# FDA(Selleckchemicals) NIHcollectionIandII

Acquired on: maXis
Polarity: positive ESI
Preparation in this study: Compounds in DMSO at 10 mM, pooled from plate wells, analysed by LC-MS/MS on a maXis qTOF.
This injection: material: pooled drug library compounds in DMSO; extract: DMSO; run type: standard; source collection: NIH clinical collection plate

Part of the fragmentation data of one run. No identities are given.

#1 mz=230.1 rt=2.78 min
63.8 41
81.1 38
103.1 40
116.0 120
141.0 39
141.9 36
142.7 38
143.0 102
144.0 37
161.0 80
163.0 45
164.4 38
169.1 45
171.0 360
173.0 117
177.6 50
178.0 46
189.0 110
191.0 62
213.0 50
230.1 1000
230.1 47

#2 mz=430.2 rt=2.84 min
47.5 47
65.4 48
96.4 42
140.1 54
150.0 44
171.0 236
173.0 96
173.1 48
174.0 54
189.0 103
230.1 1000
231.1 229
232.1 204
324.1 57
338.0 40
362.8 44

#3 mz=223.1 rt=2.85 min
73.6 12
119.0 12
122.1 105
141.9 13
142.5 14
142.8 13
150.7 13
151.0 12
155.0 11
167.9 15
173.4 12
177.0 12
179.0 18
184.0 14
192.7 12
200.0 11
205.1 12
206.6 11
218.0 12
221.4 13
223.1 1000
223.4 11

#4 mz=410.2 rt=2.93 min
46.2 34
110.1 28
183.0 39
184.0 31
185.0 37
186.0 28
190.1 33
246.9 29
248.4 42
257.9 35
290.2 28
303.9 28
310.1 176
311.1 83
312.1 184
313.1 30
313.1 36
332.1 46
333.1 31
372.1 34
383.8 35
410.2 1000

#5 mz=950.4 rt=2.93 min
173.9 42
332.1 1000
333.1 185
334.1 226
335.1 81
388.2 55
641.2 270
642.2 135
643.2 204
644.2 105
646.2 48

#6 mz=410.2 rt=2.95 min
110.1 55
140.0 40
171.0 43
184.0 81
187.5 48
228.9 39
233.6 46
267.9 58
310.1 196
311.1 53
312.1 78
313.1 27
332.1 35
374.1 54
383.8 47
391.1 39
396.2 41
408.1 43
410.2 1000

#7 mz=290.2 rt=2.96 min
100.1 198
101.1 110
147.1 88
160.1 86
161.1 86
195.1 103
201.1 86
202.9 84
207.2 158
207.7 155
208.2 238
214.2 88
237.2 157
237.7 170
238.2 220
238.7 100
258.2 126
286.2 91
286.7 337
287.2 232
287.7 1000
288.2 420

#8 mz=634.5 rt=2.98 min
100.1 106
213.2 66
229.2 91
251.2 68
267.1 61
271.2 201
286.2 83
362.9 73
402.3 68
412.3 63
414.3 241
430.3 65
461.4 65
472.3 480
473.3 189
474.3 90
497.4 85
506.1 70
631.4 88
632.4 91
634.4 1000
634.6 80

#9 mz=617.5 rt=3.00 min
93.1 54
100.1 58
149.1 74
149.1 57
150.1 55
175.1 64
197.1 74
253.2 92
271.2 59
398.3 76
399.3 55
412.3 110
416.3 85
447.2 58
458.3 81
472.3 635
472.4 59
473.3 303
474.3 128
543.3 57
558.4 80
617.5 1000

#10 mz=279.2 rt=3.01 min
95.1 53
100.1 63
151.0 50
161.1 54
167.9 56
173.7 59
184.9 54
199.2 56
202.1 53
206.7 107
208.9 59
229.7 63
236.7 52
236.9 66
249.2 282
249.7 59
250.2 52
258.2 63
264.4 54
279.1 64
279.1 59
279.2 1000

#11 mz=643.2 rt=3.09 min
332.1 114
333.1 1000
334.1 91
334.1 152
351.1 88
643.2 98

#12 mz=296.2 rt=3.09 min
70.1 45
108.9 45
135.0 51
190.1 59
202.1 61
203.1 99
204.1 63
205.1 51
207.1 86
215.1 55
231.1 158
232.1 63
233.1 80
234.1 103
249.1 88
251.1 58
262.2 42
266.1 46
278.2 428
279.2 209
294.2 183
296.2 1000

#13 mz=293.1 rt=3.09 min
107.1 112
141.1 244
165.1 127
178.1 183
179.1 127
195.1 132
203.1 109
205.1 127
207.1 140
215.1 145
218.1 109
221.1 125
222.1 109
229.1 109
231.1 153
234.1 204
247.1 120
257.1 117
258.1 178
262.1 140
278.2 1000
293.1 158

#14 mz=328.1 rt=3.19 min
193.1 69
194.1 45
228.0 73
271.1 881
272.1 168
273.1 199
297.1 104
299.1 62
328.1 1000

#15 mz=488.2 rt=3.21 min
132.1 21
155.0 20
208.0 16
228.9 16
278.1 16
337.0 22
374.2 16
374.9 19
376.9 18
401.9 16
488.0 19
488.2 1000

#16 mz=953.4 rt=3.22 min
488.2 1000
489.2 258
490.2 274
491.2 73

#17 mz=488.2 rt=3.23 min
162.1 15
183.9 16
195.1 14
197.1 17
259.0 20
282.5 15
288.1 14
304.0 14
305.1 17
337.5 15
351.0 15
354.0 15
393.0 15
443.9 16
465.6 16
466.1 26
467.6 16
468.1 31
468.6 17
476.6 18
488.2 1000
488.3 32

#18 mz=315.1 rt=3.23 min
60.0 14
83.6 16
113.7 15
117.8 17
130.7 23
134.7 20
146.9 17
159.1 16
200.1 15
212.6 18
213.1 16
216.9 19
222.9 14
228.1 14
270.6 16
278.1 19
290.1 14
291.1 17
314.8 17
315.1 1000
315.2 16
315.2 20

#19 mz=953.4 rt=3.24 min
488.2 1000
489.2 234
490.2 298
491.2 49

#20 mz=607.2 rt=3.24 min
315.1 1000
316.1 260
319.2 221
333.1 133
334.1 60
607.2 45

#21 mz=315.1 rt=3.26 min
72.8 71
156.6 66
160.0 65
172.0 68
174.1 55
180.1 99
186.1 59
191.1 59
198.1 124
200.1 360
215.0 61
226.1 117
228.0 59
228.1 103
258.1 293
259.1 380
260.1 90
294.6 64
302.2 104
312.3 59
315.1 1000
315.2 60

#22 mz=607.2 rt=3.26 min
122.4 73
137.1 71
159.0 66
184.0 61
200.1 64
206.1 84
228.1 91
244.1 61
251.0 62
258.1 126
259.1 98
260.1 73
295.7 93
315.1 66
315.1 96
316.1 59
319.2 1000
320.2 121
350.2 59
481.2 67
496.9 64
607.4 62

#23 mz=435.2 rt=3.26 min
114.1 41
115.1 31
130.1 29
132.1 27
158.1 28
160.1 71
176.1 60
180.1 34
185.0 37
199.5 29
200.1 203
222.3 38
226.1 44
228.1 39
258.1 374
259.1 119
260.1 179
261.1 40
271.0 27
302.1 48
305.4 28
435.2 1000

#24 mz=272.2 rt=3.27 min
50.5 47
86.9 49
118.6 50
147.1 98
151.0 42
159.1 55
165.8 41
166.1 52
171.1 42
171.1 52
173.1 88
174.1 57
181.1 49
190.9 44
198.1 70
213.1 152
215.1 151
216.1 91
217.1 41
219.3 61
257.1 80
272.2 1000

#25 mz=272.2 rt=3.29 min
52.5 53
146.2 56
147.1 58
148.1 49
159.1 44
161.6 56
171.1 125
173.1 101
184.0 66
195.2 48
198.1 47
213.1 169
214.1 56
215.1 161
216.1 49
228.0 49
245.0 49
247.8 55
249.1 49
251.6 55
252.6 54
272.2 1000

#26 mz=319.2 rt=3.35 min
86.4 104
172.1 88
176.9 81
189.3 88
191.1 81
200.1 225
200.2 102
211.1 93
226.1 134
228.1 123
242.1 79
258.1 775
259.1 506
260.0 97
260.1 239
310.8 77
315.1 90
317.1 455
317.2 116
319.2 1000
319.2 111
319.5 84

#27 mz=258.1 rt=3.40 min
73.7 89
112.3 83
115.1 73
151.6 75
152.1 220
163.4 79
165.1 108
165.1 71
166.1 85
167.1 1000
168.1 69
190.0 77
210.2 100
217.1 89
235.9 83
240.2 79
247.0 91
256.1 77
256.1 87
256.3 94

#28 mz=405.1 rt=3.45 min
72.0 28
132.9 23
139.9 21
164.3 22
165.1 14
181.9 21
203.1 24
214.3 20
245.8 24
256.8 31
277.1 47
340.9 22
345.0 23
361.1 28
367.1 92
384.1 29
385.1 23
404.9 26
405.1 1000

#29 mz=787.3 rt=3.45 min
405.1 1000
406.1 219
407.1 316
408.1 64

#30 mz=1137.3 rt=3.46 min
209.5 60
241.1 102
244.6 69
277.1 1000
278.1 282
279.1 350
280.1 128
370.1 56
405.1 99
406.1 72
409.1 61
644.1 64
791.1 297
792.1 99
793.2 236
794.1 87
795.1 64
795.2 119
796.1 72
797.1 63
799.2 60
1135.3 75

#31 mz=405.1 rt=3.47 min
45.2 61
54.3 68
63.7 50
115.3 48
165.1 82
175.2 55
227.0 43
228.1 63
230.4 49
231.4 42
241.1 46
242.1 50
252.5 54
295.0 56
298.9 43
361.9 52
367.1 123
368.1 45
373.3 46
401.5 49
405.1 1000
405.2 58

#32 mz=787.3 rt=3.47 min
405.1 1000
406.1 150
407.1 298
408.1 68
445.1 132
446.1 49
447.1 81

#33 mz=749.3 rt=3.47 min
125.0 42
128.8 49
165.1 304
166.1 44
241.1 127
242.1 59
277.1 1000
278.1 260
279.1 228
282.1 47
310.1 51
367.1 42
389.1 46
404.7 44
405.1 193
406.1 96
407.1 150
424.9 60
536.6 43
561.9 49
689.1 45
734.1 45

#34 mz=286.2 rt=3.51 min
59.1 56
96.3 39
100.0 43
100.1 90
161.1 93
165.6 48
171.6 45
176.1 50
179.6 44
185.6 41
206.7 293
207.2 63
209.0 42
211.7 39
228.1 57
235.5 48
236.7 312
237.2 42
253.2 65
284.3 42
286.2 52
286.2 1000

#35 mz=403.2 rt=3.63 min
228.1 43
232.1 46
253.1 44
258.1 70
266.1 46
267.1 44
280.1 48
282.1 170
283.1 79
284.1 45
294.1 128
337.1 138
383.2 1000
384.2 199
385.2 294
386.2 132
403.2 274

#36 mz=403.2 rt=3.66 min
177.0 64
243.1 65
247.2 69
259.1 82
267.1 80
280.1 174
281.1 54
281.1 68
282.1 170
284.1 101
294.1 189
341.2 58
343.2 97
379.1 56
381.0 72
382.9 60
383.2 1000
384.2 258
385.2 295
386.2 90
403.2 405
403.2 57

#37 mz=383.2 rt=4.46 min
87.3 78
108.0 71
186.0 61
206.1 59
226.0 76
227.0 351
228.0 59
229.1 117
230.1 67
232.1 61
278.2 67
282.1 64
286.9 61
310.1 64
311.1 74
317.9 61
326.9 65
337.1 167
338.1 103
340.9 73
366.1 65
383.2 1000

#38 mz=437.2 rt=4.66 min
109.1 84
184.0 69
184.1 93
256.9 80
289.9 69
293.2 67
314.9 82
350.9 73
354.8 86
366.2 69
395.0 65
396.9 76
407.9 67
437.2 1000

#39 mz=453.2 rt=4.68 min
207.5 47
288.9 45
343.1 44
451.2 56
453.2 1000

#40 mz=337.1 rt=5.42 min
103.7 78
135.0 67
145.0 81
193.4 68
271.0 55
282.1 67
288.1 59
297.0 59
300.9 67
315.0 58
321.3 79
327.9 58
337.1 1000

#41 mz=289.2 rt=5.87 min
77.1 35
107.1 35
110.9 35
121.0 37
121.1 43
127.9 36
141.1 37
159.0 49
177.0 73
220.9 91
233.1 48
233.1 278
234.1 71
236.7 45
237.2 66
249.9 40
273.2 44
286.7 137
287.1 42
289.2 1000

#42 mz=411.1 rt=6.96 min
223.5 69
225.1 50
301.1 49
347.0 57
371.2 80
373.2 64
384.9 55
411.1 1000

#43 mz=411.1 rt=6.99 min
150.4 23
156.1 21
166.1 20
190.7 22
205.0 20
226.0 23
282.1 23
287.1 26
301.1 18
309.1 26
323.1 23
331.5 30
346.2 22
371.2 44
382.2 22
383.3 21
386.1 18
409.4 21
411.0 20
411.1 1000
411.3 33
411.5 26

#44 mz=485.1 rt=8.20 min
130.0 36
135.1 29
159.0 27
257.2 28
280.9 23
284.9 25
297.1 29
297.9 23
362.9 24
370.3 29
408.3 26
440.0 27
470.8 27
478.8 24
482.3 31
485.1 1000

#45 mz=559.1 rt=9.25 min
185.9 18
203.1 21
241.1 25
272.0 23
283.1 19
294.9 19
301.2 19
302.2 61
354.6 18
365.1 19
373.1 17
402.5 19
494.9 22
505.5 27
543.1 22
556.3 22
557.2 23
557.3 19
557.4 23
559.1 1000
559.3 17
559.4 41

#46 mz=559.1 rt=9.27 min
159.0 18
205.1 16
208.0 17
227.0 23
263.1 23
271.9 17
286.9 17
336.9 16
354.3 16
356.9 22
415.9 18
424.9 16
425.9 18
451.5 17
495.3 17
500.0 18
531.5 20
544.0 17
558.9 18
559.1 1000
559.4 42
559.5 27

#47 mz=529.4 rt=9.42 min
159.0 79
181.1 79
212.5 63
227.0 86
259.9 70
327.2 86
332.1 91
395.9 63
406.9 98
460.2 70
463.2 129
489.0 63
495.8 63
498.9 73
501.9 75
526.3 70
526.4 66
527.3 52
529.4 1000

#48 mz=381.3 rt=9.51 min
159.0 82
181.0 64
184.9 75
244.9 75
360.9 66
381.3 1000

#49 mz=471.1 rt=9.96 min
116.1 75
117.1 31
128.1 33
162.1 29
172.1 163
173.1 44
185.1 36
190.1 28
208.1 36
218.1 39
227.0 30
264.2 30
286.0 47
332.8 26
354.4 31
453.2 26
466.5 25
469.3 48
470.8 36
471.1 1000
471.3 62
471.4 44

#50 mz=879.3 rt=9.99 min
116.1 107
117.3 57
128.1 73
129.1 71
172.1 197
173.1 50
227.0 87
286.0 102
288.9 54
290.1 65
320.8 61
345.0 61
377.3 61
431.2 51
470.4 48
471.1 1000
472.1 224
473.1 896
474.1 217
475.1 107
508.1 55
566.9 51

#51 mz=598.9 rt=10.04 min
159.0 292
212.7 137
216.9 137
226.9 398
270.9 130
280.9 144
294.9 144
312.3 141
336.9 169
362.9 151
430.9 127
462.7 158
465.4 137
498.9 218
529.8 141
585.8 134
587.4 169
595.9 151
596.4 141
596.9 261
597.4 148
598.9 1000

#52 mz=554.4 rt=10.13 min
144.1 77
159.0 148
228.0 59
232.1 60
254.6 77
270.3 80
337.0 60
352.9 83
380.3 74
397.0 63
420.9 92
439.9 62
486.0 62
537.9 69
543.4 77
543.9 133
551.4 63
551.6 71
551.9 69
552.4 60
554.4 1000
554.7 80

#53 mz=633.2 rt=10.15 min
159.0 44
226.1 32
227.0 186
277.1 26
294.9 52
358.8 22
362.9 134
363.9 35
364.9 37
430.9 156
431.9 64
433.1 32
494.9 27
498.9 71
547.1 23
567.9 25
621.2 31
631.4 42
633.0 33
633.2 1000
633.4 57
633.5 38

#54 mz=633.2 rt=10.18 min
159.0 74
202.2 21
224.1 23
227.0 101
230.9 22
285.0 21
294.9 40
299.1 23
307.8 35
330.2 23
362.9 134
400.5 25
430.9 164
492.5 24
498.9 23
533.3 22
566.9 28
598.4 22
598.9 25
605.2 25
633.2 1000
633.4 82

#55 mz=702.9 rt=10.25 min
159.0 381
217.9 67
227.0 738
228.0 76
249.1 70
294.9 79
340.2 76
362.9 294
363.9 72
430.9 1000
431.9 76
432.9 69
498.9 281
499.9 135
502.9 83
566.9 302
575.2 85
614.5 74
636.9 83
699.4 69
702.5 70
702.6 79

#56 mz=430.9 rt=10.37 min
62.8 56
82.8 75
91.0 66
121.6 96
150.4 69
159.0 53
160.0 55
179.0 75
227.0 1000
228.0 138
229.5 56
294.9 102
362.9 41
428.3 55
429.2 86
429.3 42
431.2 72

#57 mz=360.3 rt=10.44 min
120.1 55
159.0 135
227.0 268
227.9 58
263.1 47
342.2 49
353.0 47
358.4 46
360.2 62
360.3 1000

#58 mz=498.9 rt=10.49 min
128.1 49
159.0 190
227.0 1000
228.0 72
276.9 50
294.9 149
295.2 49
320.9 58
334.4 83
362.9 332
363.9 65
364.9 58
388.9 45
429.8 49
430.9 43
480.2 58
496.3 111
496.4 53
496.8 186
497.3 101
497.4 58

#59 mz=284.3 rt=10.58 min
71.3 65
104.0 110
142.1 74
161.1 76
185.2 67
211.7 70
216.9 52
220.9 79
221.1 69
259.1 87
263.9 67
265.1 65
269.2 117
284.3 1000

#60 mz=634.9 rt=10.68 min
146.0 57
159.0 420
180.1 73
221.5 73
227.0 847
228.0 64
229.0 95
241.2 69
277.2 64
294.9 59
362.9 1000
363.9 86
364.9 84
430.9 852
498.9 177
499.1 62
502.9 59
526.8 58
532.4 61
533.3 66
599.4 66
608.6 82
